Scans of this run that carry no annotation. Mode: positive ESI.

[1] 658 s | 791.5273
184.0738; 1000 | 791.5293; 392 | 788.6193; 86 | 789.6211; 64 | 185.0772; 54 | 535.2878; 45 | 789.5466; 36 | 511.2876; 27 | 615.4944; 16 | 86.0966; 13 | 124.9995; 12 | 186.0780; 10

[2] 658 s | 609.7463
609.7432; 1000 | 467.3020; 50 | 409.2719; 49 | 438.2865; 46 | 363.7703; 41 | 505.3197; 41

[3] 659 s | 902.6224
902.6243; 1000 | 601.5216; 223 | 326.0627; 136 | 602.5225; 102 | 505.3384; 50 | 186.1246; 42 | 157.1042; 41 | 737.5071; 40 | 389.2567; 40 | 447.2946; 37 | 900.5732; 36 | 679.4628; 35 | 575.5071; 32 | 327.0664; 31 | 175.1353; 30 | 290.0392; 29 | 795.5413; 29 | 197.1172; 28 | 603.5251; 27 | 563.3818; 27 | 738.5180; 25 | 854.5866; 23

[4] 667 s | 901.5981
901.5939; 1000 | 601.5233; 115 | 87.0440; 77 | 475.2914; 61 | 649.4087; 52 | 326.0637; 51 | 533.3318; 48 | 707.4647; 48 | 591.3643; 43 | 899.1170; 41 | 899.6108; 41 | 417.2449; 36 | 602.5191; 36 | 603.5313; 33 | 882.5887; 31 | 881.5843; 31 | 823.5431; 30 | 203.1283; 25 | 229.1446; 25 | 115.0684; 24

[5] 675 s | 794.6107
794.6121; 1000 | 184.0733; 27 | 185.0776; 14 | 186.0761; 5

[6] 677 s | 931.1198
931.1191; 1000 | 417.2458; 86 | 928.6426; 74 | 765.5010; 54 | 87.0452; 49 | 707.4539; 47 | 604.5352; 42 | 533.3359; 39 | 649.4127; 39 | 881.5767; 38 | 475.2877; 36 | 591.3818; 32 | 823.5485; 30 | 117.0942; 29 | 206.1454; 28 | 115.0776; 28 | 200.1215; 27 | 603.5410; 26 | 929.1327; 26 | 824.5487; 26 | 99.0884; 25 | 679.4694; 22

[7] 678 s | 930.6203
930.6184; 1000 | 765.4927; 64 | 603.5381; 62 | 591.3681; 62 | 533.3276; 54 | 707.4457; 48 | 708.4536; 47 | 649.4166; 46 | 475.2859; 45 | 417.2461; 40 | 881.5924; 36 | 371.2421; 35 | 794.6094; 35 | 928.6432; 34 | 823.5372; 31

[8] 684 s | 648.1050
648.1049; 1000 | 264.2707; 75 | 447.2845; 53 | 337.1060; 50 | 467.3125; 37 | 563.3851; 31 | 389.2512; 31 | 282.2809; 31 | 505.3356; 30 | 342.2195; 28 | 481.3041; 25 | 409.2681; 23

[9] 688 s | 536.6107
536.6124; 1000 | 282.2843; 53 | 285.3406; 18

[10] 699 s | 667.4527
667.4534; 1000 | 447.2946; 70 | 621.4222; 58 | 452.2816; 48 | 568.3670; 47 | 409.2649; 44

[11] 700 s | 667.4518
667.4520; 1000 | 447.2961; 46 | 621.4202; 40 | 438.2923; 31 | 505.3401; 29 | 563.3846; 29 | 467.3178; 25 | 389.2522; 25 | 496.3303; 25 | 525.3537; 24 | 331.2076; 23

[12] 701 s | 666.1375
447.2951; 1000 | 505.3328; 905 | 389.2546; 791 | 380.2399; 777 | 438.7914; 703 | 429.2817; 683 | 649.4104; 662 | 663.4641; 567 | 331.2108; 534 | 651.4245; 534 | 438.3021; 527

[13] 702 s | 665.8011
389.2520; 1000 | 505.3387; 878 | 438.2939; 761 | 496.3389; 751 | 371.2441; 680 | 380.2483; 640 | 409.2693; 589 | 563.3782; 563 | 621.4198; 559 | 136.0652; 538 | 175.1326; 538 | 313.1966; 518 | 311.3036; 513 | 447.3012; 467 | 481.3025; 457 | 467.3088; 452 | 186.1231; 416 | 496.8408; 396

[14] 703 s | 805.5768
805.5787; 1000 | 146.9811; 279 | 743.4661; 184 | 802.5341; 174 | 521.3129; 141 | 619.4725; 125 | 803.5521; 98 | 751.5284; 72 | 620.4684; 59 | 744.4734; 57 | 597.4888; 49 | 605.5465; 34 | 627.5360; 34 | 525.3465; 32

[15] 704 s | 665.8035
551.3246; 1000 | 495.2644; 971 | 380.2520; 884 | 496.3326; 738 | 409.2572; 709 | 447.2957; 646 | 467.3154; 576 | 621.4156; 541 | 663.4716; 535 | 423.2607; 477 | 503.3256; 477 | 525.3456; 465 | 563.3744; 453 | 552.3529; 448 | 621.3821; 448

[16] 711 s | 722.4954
685.4363; 1000 | 686.4413; 418 | 607.3932; 121 | 551.3303; 105 | 663.4510; 89 | 495.2694; 89 | 608.3921; 65 | 148.9987; 46 | 664.4550; 37 | 552.3204; 35

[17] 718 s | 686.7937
686.7990; 1000 | 467.3065; 56 | 438.7882; 47 | 505.3412; 47 | 670.7794; 40 | 563.3650; 35 | 175.1328; 31 | 679.4572; 31

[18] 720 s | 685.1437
615.4951; 1000 | 616.5018; 375 | 679.4609; 200 | 380.2471; 193 | 563.3704; 180 | 331.2104; 161 | 351.2267; 161 | 447.2955; 146 | 683.4328; 133

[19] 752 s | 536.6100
536.6129; 1000 | 282.2818; 85 | 282.3152; 53 | 534.5671; 39 | 270.3175; 33 | 284.3005; 24

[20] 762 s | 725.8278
725.8309; 1000 | 685.4355; 128 | 409.2789; 71 | 686.4326; 49

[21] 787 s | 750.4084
709.3805; 1000 | 711.3800; 510 | 710.3848; 474 | 712.3835; 181 | 713.3879; 31 | 693.3524; 15 | 184.0744; 12

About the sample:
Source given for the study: food metagenome
Acquired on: maXis
Extract: ethanol
Material: food and beverage
Method: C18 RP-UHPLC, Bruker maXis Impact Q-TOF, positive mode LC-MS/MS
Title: Global Foodomics dataset 3500
Repository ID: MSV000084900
